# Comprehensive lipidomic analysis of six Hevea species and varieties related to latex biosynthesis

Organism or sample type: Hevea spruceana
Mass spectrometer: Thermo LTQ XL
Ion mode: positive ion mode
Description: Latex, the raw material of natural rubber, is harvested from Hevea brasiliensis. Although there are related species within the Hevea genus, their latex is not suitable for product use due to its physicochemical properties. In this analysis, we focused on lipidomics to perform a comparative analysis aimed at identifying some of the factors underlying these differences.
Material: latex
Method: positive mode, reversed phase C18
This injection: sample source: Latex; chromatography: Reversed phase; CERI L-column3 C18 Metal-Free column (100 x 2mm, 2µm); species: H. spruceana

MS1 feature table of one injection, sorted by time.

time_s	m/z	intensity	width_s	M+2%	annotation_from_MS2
1650	921.7	5.2e4	16	-
1650	914.8	4.0e4	20	22
1650	883.8	3.1e4	16	-
1650	880.8	3.1e4	16	-
1650	810.8	2.6e4	24	-
1650	1093.0	1.4e4	32	-
1650	863.8	1.2e4	36	-
1650	909.8	1.0e4	24	-
1654	599.5	4.2e4	20	-
1654	663.5	3.2e4	77	-
1654	836.8	1.5e4	24	-
1654	1339.1	1.4e4	24	-
1658	913.8	1.8e4	12	-
1658	958.8	1.3e4	48	-
1662	1489.1	2.4e4	20	-
1662	1513.5	2.0e4	16	-
1662	888.8	1.4e4	28	-
1666	894.8	4.1e5	16	24
1666	922.8	1.8e5	16	25
1666	978.9	1.4e5	12	22
1666	824.8	4.7e4	20	-
1666	877.7	2.1e4	24	-
1666	1005.3	1.2e4	93	-
1670	876.8	9.2e4	20	16
1670	1006.9	7.0e4	16	-
1670	850.8	4.8e4	16	-
1670	397.4	2.3e4	36	-
1670	1587.5	1.9e4	16	-
1670	551.5	1.8e4	28	-
1670	762.3	1.2e4	206	-
1674	902.8	3.8e5	16	7	TG 54:3, C57H104O6 [M+NH4]+
1674	930.8	1.6e5	16	26	C59H108O6 [M+NH4]+
1674	1159.0	5.1e4	12	-
1674	908.8	2.4e4	32	-
1674	605.5	2.1e4	16	-
1674	907.8	1.9e4	24	-
1674	916.8	1.7e4	20	-
1674	936.8	1.2e4	16	-
1674	891.8	1.0e4	24	-
1678	838.8	1.8e4	48	-
1678	1496.1	9.9e3	32	-
1682	1491.2	2.5e4	20	-
1682	792.2	2.1e4	291	-
1682	685.6	1.4e4	81	-
1686	1003.3	4.3e4	226	-
1686	745.3	1.4e4	194	-
1686	716.2	1.4e4	287	-
1690	1006.9	2.3e5	16	24
1690	922.8	1.7e5	16	24
1690	1034.9	1.1e5	16	-
1690	1032.9	6.3e4	16	-
1690	1020.9	1.0e4	20	-
1694	878.8	5.6e4	20	-
1694	905.8	4.0e4	16	-
1694	852.8	3.5e4	20	-
1694	1493.2	2.0e4	28	-
1694	933.8	1.6e4	32	-
1694	595.2	1.1e4	105	-
1698	791.2	3.8e4	267	-
1698	1004.3	3.1e4	206	-
1698	974.8	2.4e4	12	-
1698	962.8	1.5e4	12	-
1698	1255.1	1.3e4	20	-
1702	1227.1	6.9e4	16	-
1706	1229.1	8.7e4	20	-
1706	883.3	3.4e4	259	-
1706	1257.1	2.2e4	16	-
1710	950.8	3.5e5	16	24
1710	1063.0	4.7e4	24	-
1710	697.2	1.6e4	275	-
1710	1258.6	1.5e4	346	-
1714	880.8	3.3e4	16	-
1714	906.8	2.9e4	20	-
1714	807.2	2.3e4	255	21
1714	355.1	1.2e4	174	-
1714	976.8	1.2e4	28	-
1714	964.8	1.1e4	24	-
1723	1323.2	1.9e4	20	-
1723	595.2	1.2e4	150	-
1727	1297.1	1.2e5	24	-
1727	1295.1	8.1e4	16	-
1727	1079.3	1.8e4	218	-
1727	1298.0	1.6e4	16	-
1727	934.9	1.5e4	28	-
1731	978.9	2.6e5	16	27
1731	908.9	1.8e4	20	-
1731	961.8	1.5e4	12	-
1731	992.9	1.2e4	20	-
1735	715.2	2.4e4	275	-
1739	1310.4	1.2e4	24	-
1739	1018.9	1.2e4	16	-
1739	1471.9	1.1e4	16	-
1739	1373.4	1.1e4	16	-
1739	922.9	1.0e4	20	-
1743	1309.9	1.3e4	16	-
1743	1507.4	1.3e4	12	-
1743	1508.9	1.2e4	12	-
1743	1408.4	1.2e4	16	-
1743	1409.9	1.1e4	20	-
1743	1546.9	1.1e4	24	-
1747	1363.2	7.8e4	16	-
1747	1447.4	2.1e4	16	-
1747	792.2	2.1e4	122	-
1747	1384.4	2.0e4	12	-
1747	1482.9	1.9e4	24	-
1747	1391.2	1.8e4	16	-
1747	1383.9	1.5e4	16	-
1747	936.9	1.2e4	49	-
1751	1006.9	3.8e5	16	27
1751	1034.9	1.4e5	16	27
1751	1032.9	1.0e5	16	-
1751	1060.9	3.6e4	16	-
1751	1520.9	2.3e4	16	-
1751	1394.3	2.2e4	12	-
1751	1520.4	2.2e4	16	-
1751	1483.4	1.9e4	20	-
1751	1582.5	1.8e4	12	-
1751	927.2	1.7e4	186	-
1751	1422.4	1.6e4	16	-
1751	1583.0	1.5e4	16	-
1751	1020.9	1.5e4	20	-
1751	1519.9	1.3e4	24	-
1751	1259.6	1.2e4	227	-
1751	990.9	1.1e4	28	-
1751	1522.4	1.0e4	24	-
1755	1557.4	2.2e4	16	-
1755	1457.9	1.9e4	16	-
1755	1559.0	1.7e4	24	-
1755	1011.5	1.2e4	203	-
1759	1594.0	2.1e4	12	-
1759	1495.4	2.1e4	24	-
1759	1595.5	1.7e4	12	-
1759	1497.4	1.3e4	12	-
1759	1396.9	1.2e4	24	-
1759	975.3	1.1e4	186	-
1763	1532.4	2.1e4	20	-
1763	1459.4	1.2e4	20	-
1767	1035.9	1.0e5	20	-
1767	1431.3	4.5e4	16	-
1767	1063.0	3.6e4	20	24
1767	1569.9	2.2e4	24	-
1767	1569.4	1.3e4	16	-
1767	1005.3	1.3e4	158	-
1771	1169.1	1.4e4	16	-
1771	1506.9	1.2e4	28	-
1771	1080.3	1.1e4	40	-
1775	497.2	1.4e4	77	-
1779	1010.5	2.1e4	267	-
1783	1499.3	3.7e4	24	-
1795	683.6	6.7e4	53	-
1799	975.3	1.0e4	57	-
1799	1249.2	1.0e4	20	-
1803	1568.4	3.3e4	12	-
1857	663.5	3.8e4	11	-
1869	468.8	3.8e4	5	-
1869	408.8	2.0e4	6	-
1869	513.8	1.6e4	5	-
1875	663.5	1.6e4	10	-
1877	468.8	4.3e4	6	-
1877	393.1	1.2e4	10	-
1887	404.8	1.9e4	6	-
1887	527.9	9.9e3	9	-
1891	468.8	7.9e4	9	-
1891	408.8	4.2e4	10	-
1891	513.8	3.6e4	9	-
1891	481.9	2.2e4	10	-
1891	573.9	2.1e4	12	-
1891	466.8	2.0e4	12	-
1891	359.8	1.4e4	11	-
1891	330.8	9.6e3	20	-
1905	468.8	7.2e4	5	-
1905	408.8	3.5e4	6	-
1905	513.8	2.9e4	6	-
1905	404.8	2.4e4	6	-
1905	573.9	1.7e4	13	-
1905	449.8	1.5e4	11	-
1905	481.9	1.5e4	8	-
1905	359.8	1.4e4	7	-
1905	466.8	1.2e4	6	-
1905	527.9	1.2e4	10	-
1905	494.8	1.0e4	8	-
1922	468.8	4.6e4	5	-
